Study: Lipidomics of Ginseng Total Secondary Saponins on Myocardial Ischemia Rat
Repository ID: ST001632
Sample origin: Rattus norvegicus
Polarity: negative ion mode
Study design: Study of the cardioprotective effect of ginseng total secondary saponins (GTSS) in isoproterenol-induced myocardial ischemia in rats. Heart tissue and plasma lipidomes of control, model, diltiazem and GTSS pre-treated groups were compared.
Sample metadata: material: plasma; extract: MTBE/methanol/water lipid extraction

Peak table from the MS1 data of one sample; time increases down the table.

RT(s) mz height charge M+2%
825 948.657 4.9e3 - -
825 600.391 4.6e3 - -
825 668.621 4.4e3 - -
825 980.706 3.1e3 - -
825 873.457 2.0e3 3 -
826 751.658 9.4e3 1 -
826 957.669 9.3e3 1 -
826 958.688 8.4e3 1 -
826 436.859 7.8e3 2 -
826 999.655 6.7e3 - -
826 921.636 3.7e3 - -
826 1025.657 3.2e3 - -
826 858.708 2.1e3 - -
826 1027.679 1.9e3 - -
826 873.501 1.9e3 3 -
826 871.553 1.9e3 - -
826 874.742 1.8e3 - -
826 874.019 1.8e3 3 -
826 874.000 1.8e3 3 -
826 874.495 1.7e3 - -
826 873.369 1.5e3 2 -
826 873.973 1.3e3 - -
827 780.634 1.3e4 1 -
827 702.618 1.2e4 1 35
827 729.637 1.0e4 - -
827 738.662 7.4e3 - -
827 1077.671 4.0e3 - -
827 875.691 2.8e3 - -
827 901.712 2.4e3 - -
827 792.533 1.7e3 - -
828 710.631 4.6e3 - -
828 902.732 4.4e3 - -
828 774.624 3.3e3 - -
828 666.642 2.9e3 - -
828 724.646 2.3e3 - -
829 696.607 4.0e3 - -
829 938.693 3.7e3 - -
829 738.579 3.5e3 - -
829 723.626 3.3e3 1 -
829 634.615 2.7e3 - -
831 890.682 8.2e3 1 -
831 966.719 6.4e3 1 -
831 831.662 3.2e3 1 -
831 925.664 2.5e3 - -
831 816.596 2.2e3 - -
832 916.703 1.3e4 1 -
832 878.592 3.8e3 - -
832 870.550 2.8e3 - -
832 784.623 2.6e3 - -
832 742.657 2.3e3 - -
833 965.197 3.7e3 1 57
834 853.578 1.3e4 - -
834 856.613 1.7e3 - -
834 894.548 1.7e3 - -
835 804.578 5.6e3 1 -
835 786.640 4.0e3 - -
835 943.723 2.8e3 - -
836 986.761 1.4e4 1 19
836 716.633 5.1e3 - -
836 939.644 4.9e3 - -
836 682.636 4.8e3 - -
836 568.363 2.5e3 - -
836 760.515 2.4e3 - -
836 879.597 2.4e3 - -
837 743.653 3.0e3 - -
838 877.696 6.0e3 1 29
838 904.716 5.3e3 - -
838 794.651 3.5e3 - -
838 540.332 1.8e3 - -
838 694.238 1.4e3 - -
838 694.297 1.4e3 - -
839 707.614 1.3e4 1 -
839 955.713 1.0e4 1 -
839 788.640 4.5e3 - -
839 710.623 4.2e3 - -
839 695.664 3.9e3 - -
839 744.564 2.5e3 - -
839 738.646 1.9e3 - -
839 905.579 1.9e3 - -
839 694.389 1.9e3 - -
839 712.597 1.8e3 - -
839 888.701 1.7e3 - -
839 694.014 1.5e3 3 -
839 695.503 1.5e3 3 -
839 694.956 1.4e3 - -
839 694.144 1.1e3 - -
839 694.997 1.0e3 - -
840 648.631 8.7e3 1 -
840 942.815 8.1e3 1 -
840 778.599 7.6e3 - -
840 776.544 6.5e3 1 -
840 738.663 5.7e3 1 -
840 820.584 5.3e3 1 -
840 769.586 5.2e3 - -
840 846.586 3.3e3 - -
840 756.674 3.0e3 - -
840 744.423 2.6e3 - -
840 694.399 2.4e3 3 -
840 694.850 2.0e3 1 -
840 694.309 1.9e3 2 -
840 694.838 1.9e3 - -
840 694.860 1.8e3 1 -
840 888.572 1.8e3 - -
840 694.164 1.7e3 3 -
840 694.865 1.7e3 - -
840 695.230 1.7e3 3 -
840 695.762 1.6e3 - -
840 695.793 1.4e3 - -
840 694.364 1.4e3 2 -
840 694.937 1.3e3 - -
840 695.029 1.2e3 - -
840 694.315 1.1e3 - -
840 695.880 1.1e3 - -
840 694.977 1.1e3 - -
842 884.722 7.1e3 1 -
842 779.614 5.1e3 - -
842 742.567 4.1e3 - -
842 801.636 2.4e3 - -
842 694.376 1.6e3 2 -
842 695.050 1.4e3 - -
842 694.260 1.3e3 - -
842 694.205 9.0e2 - -
843 888.670 7.7e2 - -
844 1012.778 9.2e3 1 -
845 828.570 3.1e3 - -
845 1038.795 1.5e3 - -
846 716.524 1.9e3 - -
846 1117.213 1.7e3 - -
846 1101.322 1.6e3 - -
847 1100.236 1.4e4 1 42
847 550.137 3.8e3 2 -
847 1027.166 2.3e3 - -
847 828.581 2.2e3 - -
848 1138.285 6.2e3 1 109
848 1089.245 6.1e3 1 -
848 1025.166 2.5e3 - -
848 1101.353 1.5e3 - -
848 1101.378 1.4e3 - -
848 708.674 1.3e3 - -
849 940.648 2.6e3 - -
849 748.570 1.9e3 - -
849 804.564 1.6e3 - -
850 844.629 4.4e3 1 -
850 766.612 3.8e3 - -
850 730.650 2.8e3 - -
851 747.663 7.3e3 1 -
851 838.595 5.3e3 - -
851 832.612 1.9e3 - -
852 965.199 1.0e4 1 49
852 918.720 3.3e3 - -
852 856.613 2.5e3 - -
852 844.565 2.0e3 - -
852 849.665 1.3e3 - -
852 708.680 1.2e3 - -
855 986.712 2.2e3 - -
856 1012.728 7.5e3 1 18
856 1009.798 2.5e3 - -
858 1014.793 5.4e3 1 -
858 899.586 1.5e3 - -
859 710.668 3.5e3 - -
860 836.565 2.2e3 - -
860 832.597 2.1e3 - -
861 747.567 3.6e3 - -
861 680.656 1.9e3 - -
862 851.566 2.8e3 - -
864 1040.811 2.7e3 - -
866 712.639 4.3e3 - -
866 739.658 4.2e3 - -
866 964.777 3.5e3 - -
866 790.655 3.0e3 - -
866 938.761 2.5e3 - -
867 859.716 2.2e3 - -
868 855.661 1.7e3 - -
868 418.294 1.7e3 - -
869 988.728 1.1e4 1 26
869 971.738 3.9e3 - -
869 894.549 2.9e3 - -
869 832.612 1.9e3 - -
870 961.708 4.3e3 1 -
870 899.585 2.1e3 - -
870 716.525 1.5e3 - -
872 852.579 1.9e3 - -
872 836.567 1.8e3 1 -
873 850.562 5.1e3 - -
873 748.570 1.6e3 - -
874 855.597 1.0e4 - -
874 923.586 2.4e3 - -
874 857.616 1.4e3 - -
874 540.331 1.4e3 - -
875 1014.743 7.4e3 1 -
875 987.725 3.9e3 - -
875 804.564 2.2e3 - -
875 610.419 1.9e3 - -
875 736.683 1.4e3 - -
877 844.741 4.3e3 - -
877 505.333 2.2e3 - -
877 1174.200 1.8e3 - -
877 854.575 1.7e3 - -
878 1173.252 1.1e4 1 88
878 1163.266 4.2e3 - -
